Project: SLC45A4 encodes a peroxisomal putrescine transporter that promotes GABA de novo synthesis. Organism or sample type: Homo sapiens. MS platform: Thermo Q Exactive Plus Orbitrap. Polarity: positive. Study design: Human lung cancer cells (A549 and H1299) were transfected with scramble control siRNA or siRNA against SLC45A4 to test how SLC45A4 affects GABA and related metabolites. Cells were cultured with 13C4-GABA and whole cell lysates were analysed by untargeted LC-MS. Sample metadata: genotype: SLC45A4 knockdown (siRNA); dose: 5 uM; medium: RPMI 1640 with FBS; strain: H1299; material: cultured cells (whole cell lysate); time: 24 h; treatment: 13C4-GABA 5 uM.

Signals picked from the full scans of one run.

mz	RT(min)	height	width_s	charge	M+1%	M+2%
519.063	8.82	6.1e4	5	-	-	-
343.996	8.82	5.2e4	9	-	-	-
602.576	8.82	5.2e4	2	-	-	-
524.077	8.82	4.1e4	4	-	-	-
613.566	8.82	3.9e4	2	-	-	-
344.044	8.82	3.7e4	3	-	-	-
90.073	8.82	3.6e4	8	-	-	-
169.058	8.82	3.5e4	4	-	-	-
240.180	8.82	3.4e4	91	-	-	-
186.007	8.82	8.3e4	7	-	-	-
85.029	8.82	6.7e4	6	-	-	-
226.037	8.82	5.7e4	6	-	-	-
80.050	8.82	5.3e4	7	-	-	-
556.006	8.82	5.3e4	5	-	-	-
377.024	8.82	5.2e4	6	-	-	-
89.067	8.82	4.0e4	6	-	-	-
415.050	8.82	3.8e4	4	-	-	-
131.034	8.83	8.4e4	7	-	-	-
283.975	8.83	3.8e4	9	-	-	-
609.063	8.83	3.6e4	1	-	-	-
269.013	8.83	3.2e4	6	-	-	-
349.117	8.83	4.8e4	7	-	-	-
222.112	8.83	4.1e4	90	-	-	-
356.045	8.83	3.7e4	5	-	-	-
678.089	8.84	1.1e5	5	1	29	-
92.071	8.84	1.1e5	153	-	-	-
157.170	8.84	7.6e4	20	-	-	-
505.575	8.84	3.7e4	2	-	-	-
157.974	8.84	3.5e4	52	-	-	-
229.118	8.84	3.3e4	9	-	-	-
171.076	8.85	1.7e5	6	-	-	-
186.043	8.85	5.4e4	60	-	-	-
175.119	8.85	5.0e4	13	-	-	-
89.079	8.85	5.9e4	425	-	-	-
178.123	8.85	5.1e4	138	-	-	-
114.066	8.85	3.4e4	247	-	-	-
158.996	8.86	2.4e5	62	-	-	-
258.110	8.86	2.0e5	8	-	-	-
211.012	8.86	1.4e5	1	-	-	-
477.113	8.86	7.9e4	5	-	-	-
148.118	8.86	5.4e4	3	-	-	-
700.071	8.86	4.6e4	5	-	-	-
185.045	8.86	4.2e4	55	-	-	-
662.111	8.86	3.4e4	3	-	-	-
73.077	8.86	3.2e4	51	-	-	-
838.119	8.86	4.4e4	5	-	-	-
176.103	8.86	4.1e4	9	-	-	-
432.048	8.86	3.8e4	4	-	-	-
512.064	8.86	3.6e4	5	-	-	-
83.050	8.86	3.5e4	61	-	-	-
515.073	8.87	1.4e5	7	1	20	-
348.043	8.87	4.1e4	4	-	-	-
339.548	8.87	3.2e4	4	-	-	-
346.046	8.87	2.2e5	6	-	-	-
164.007	8.87	1.0e5	8	-	-	-
145.985	8.87	7.9e4	9	-	-	-
326.021	8.87	3.2e4	4	-	-	-
358.522	8.88	7.7e4	5	-	-	-
162.008	8.88	2.3e5	9	-	-	-
653.120	8.88	2.2e5	7	-	-	-
233.914	8.88	2.0e5	5	-	-	-
366.143	8.88	1.9e5	7	-	-	-
531.037	8.88	1.5e5	7	-	-	-
615.174	8.88	1.4e5	6	-	-	-
387.064	8.88	1.3e5	9	-	-	-
177.033	8.88	1.0e5	8	-	-	-
340.080	8.88	7.4e4	13	-	-	-
675.102	8.88	7.3e4	7	-	-	-
637.156	8.88	6.8e4	6	-	-	-
86.097	8.88	6.7e4	133	-	-	-
103.956	8.88	5.3e4	7	-	-	-
499.579	8.88	4.1e4	5	-	-	-
235.913	8.89	1.7e5	5	-	-	-
369.004	8.89	1.0e5	8	-	-	-
189.019	8.89	8.9e4	11	-	-	-
316.057	8.89	6.2e4	6	-	-	-
347.041	8.89	5.6e4	10	-	-	-
407.062	8.89	5.5e4	8	-	-	-
438.537	8.89	5.0e4	5	-	-	-
237.911	8.89	3.9e4	5	-	-	-
553.019	8.89	3.8e4	8	-	-	-
202.019	8.89	3.3e4	61	-	-	-
323.101	8.90	2.6e5	8	1	10	-
339.096	8.90	8.0e4	9	-	-	-
148.096	8.90	7.4e4	11	-	-	-
277.048	8.90	4.4e4	11	-	-	-
191.018	8.90	3.6e4	9	-	-	-
537.054	8.90	3.3e4	5	-	-	-
390.227	8.90	1.8e5	11	-	-	-
420.278	8.90	9.9e4	96	-	-	-
345.083	8.90	9.7e4	8	-	-	-
179.048	8.90	8.5e4	8	-	-	-
250.941	8.90	5.5e4	6	-	-	-
252.939	8.90	5.4e4	7	-	-	-
691.067	8.90	4.6e4	8	-	-	-
616.177	8.90	4.3e4	6	-	-	-
332.077	8.90	3.8e4	5	-	-	-
352.054	8.91	1.3e5	14	-	-	-
322.070	8.91	6.1e4	9	-	-	-
419.564	8.91	5.8e4	5	-	-	-
